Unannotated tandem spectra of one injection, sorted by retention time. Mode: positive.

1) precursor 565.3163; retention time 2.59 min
102.091 17
302.199 9
485.360 100
486.363 25
487.363 6
565.316 30

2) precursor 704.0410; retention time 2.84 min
644.007 100
645.010 22
686.008 5

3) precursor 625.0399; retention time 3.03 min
477.990 4
540.006 11
622.029 100
623.032 20

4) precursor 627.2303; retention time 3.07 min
477.993 6
480.000 5
542.011 12
560.014 8
623.026 5
624.034 100
625.040 12
627.234 12

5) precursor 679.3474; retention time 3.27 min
102.091 16
103.089 5
123.114 7
216.124 27
298.202 10
302.193 5
385.267 11
386.248 5
467.347 7
599.388 100
600.390 28
601.394 11
679.338 16

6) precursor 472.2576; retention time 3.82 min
123.119 3
469.748 4
472.256 100

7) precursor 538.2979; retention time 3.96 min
538.219 5
538.297 100
538.796 40

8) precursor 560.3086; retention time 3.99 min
560.308 100

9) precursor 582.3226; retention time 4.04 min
582.323 100

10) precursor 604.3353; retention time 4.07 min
604.334 100

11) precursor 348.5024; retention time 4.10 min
84.081 7
123.117 4
128.107 9
165.977 6
184.170 100
194.010 44
211.036 5
251.067 11

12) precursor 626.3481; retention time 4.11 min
541.009 10
623.031 100
624.034 29
626.346 12

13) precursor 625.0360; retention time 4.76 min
477.989 5
540.006 11
558.018 4
622.029 100
623.031 19

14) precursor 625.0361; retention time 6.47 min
540.006 11
622.029 100
623.032 18

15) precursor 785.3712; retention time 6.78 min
89.056 3
749.445 4
749.950 3
785.372 100

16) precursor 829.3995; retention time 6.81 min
133.087 4
793.479 4
826.393 2
829.399 100

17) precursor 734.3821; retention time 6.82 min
419.184 8
639.409 6
644.014 6
683.401 7
713.085 7
731.366 12
731.425 6
732.052 13
732.387 11
732.715 9
734.379 100

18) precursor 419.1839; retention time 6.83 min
119.090 2
161.099 2
204.930 2
221.055 6
285.113 6
321.142 11
419.184 100

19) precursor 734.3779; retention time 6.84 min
166.090 3
277.100 2
419.185 10
420.190 5
644.008 3
683.407 10
683.910 11
685.406 3
691.895 3
712.752 3
713.073 4
731.368 9
731.871 6
732.052 4
732.369 4
734.380 100

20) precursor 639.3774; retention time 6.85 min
89.061 3
121.067 2
133.087 5
144.082 3
188.105 2
247.205 2
595.343 4
595.858 4
596.350 6
602.799 2
610.020 10
610.361 14
610.687 9
614.654 9
614.980 2
615.351 2
615.665 4
637.367 4
637.699 5
639.374 100

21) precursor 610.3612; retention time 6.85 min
89.059 5
121.067 3
133.086 5
146.094 3
177.115 5
247.205 3
452.237 3
566.327 3
573.342 12
573.846 5
580.676 17
581.010 13
581.344 11
581.664 4
582.013 3
585.301 5
585.635 8
585.984 4
586.621 2
595.341 4
608.005 5
608.350 9
608.689 6
610.358 100

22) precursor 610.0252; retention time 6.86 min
89.062 3
121.064 3
124.080 2
133.086 3
144.081 2
165.093 4
166.089 1
177.112 2
200.956 2
407.207 3
451.228 2
566.674 2
573.340 7
573.846 3
580.672 8
581.007 6
581.324 4
581.676 3
585.302 4
585.638 6
608.018 7
608.355 4
610.024 100

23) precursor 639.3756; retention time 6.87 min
80.056 1
85.099 2
89.059 2
133.086 2
144.077 2
177.110 2
209.120 1
247.210 2
463.269 2
495.256 1
595.357 4
595.687 2
595.850 5
596.342 2
596.690 2
602.286 1
602.804 1
610.018 5
610.361 4
610.685 2
611.026 2
614.656 3
614.992 1
615.323 2
637.371 3
637.702 6
639.375 100

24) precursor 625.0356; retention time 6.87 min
477.991 4
540.006 11
558.019 4
622.029 100
623.032 19
625.032 10

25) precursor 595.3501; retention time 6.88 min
71.088 1
89.059 2
102.069 2
121.065 1
133.087 5
134.090 1
166.089 1
177.110 1
247.203 1
287.152 1
407.203 1
408.205 1
451.230 2
471.243 1
495.256 1
551.311 2
551.656 2
565.993 3
566.661 2
566.993 1
593.345 8
593.674 5
595.348 100

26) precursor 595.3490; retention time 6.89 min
89.059 3
121.067 2
166.092 1
177.113 2
221.138 1
247.207 2
271.152 1
287.147 1
291.230 1
407.203 2
451.229 1
495.264 1
507.282 2
537.312 1
551.323 3
551.654 2
566.002 1
566.669 1
593.344 7
593.678 6
595.348 100

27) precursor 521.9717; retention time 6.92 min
89.059 3
121.066 3
124.079 2
125.058 2
133.087 7
155.068 2
165.094 2
177.113 2
189.046 2
199.101 3
233.066 2
247.204 2
251.085 1
271.152 2
272.157 2
277.103 2
315.175 2
347.168 2
451.226 3
463.248 2
495.257 2
507.282 4
519.966 19
520.297 17
521.970 100

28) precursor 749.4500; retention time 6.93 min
89.062 1
121.066 1
124.081 1
133.087 3
146.093 1
177.113 1
221.138 1
247.205 1
291.234 1
683.402 1
705.422 1
746.440 1
746.947 1
749.447 100

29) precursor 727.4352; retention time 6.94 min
89.061 1
121.064 1
124.082 1
133.086 2
177.113 1
247.207 1
291.233 1
724.932 1
727.434 100

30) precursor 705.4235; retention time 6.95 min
89.060 1
133.086 2
177.112 1
247.207 1
291.233 1
644.006 1
662.371 1
702.410 1
702.915 1
705.421 100

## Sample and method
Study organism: Homo sapiens
Mass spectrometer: maXis
Sample: method: C18 RP-UHPLC, positive, Bruker maXis Impact
Data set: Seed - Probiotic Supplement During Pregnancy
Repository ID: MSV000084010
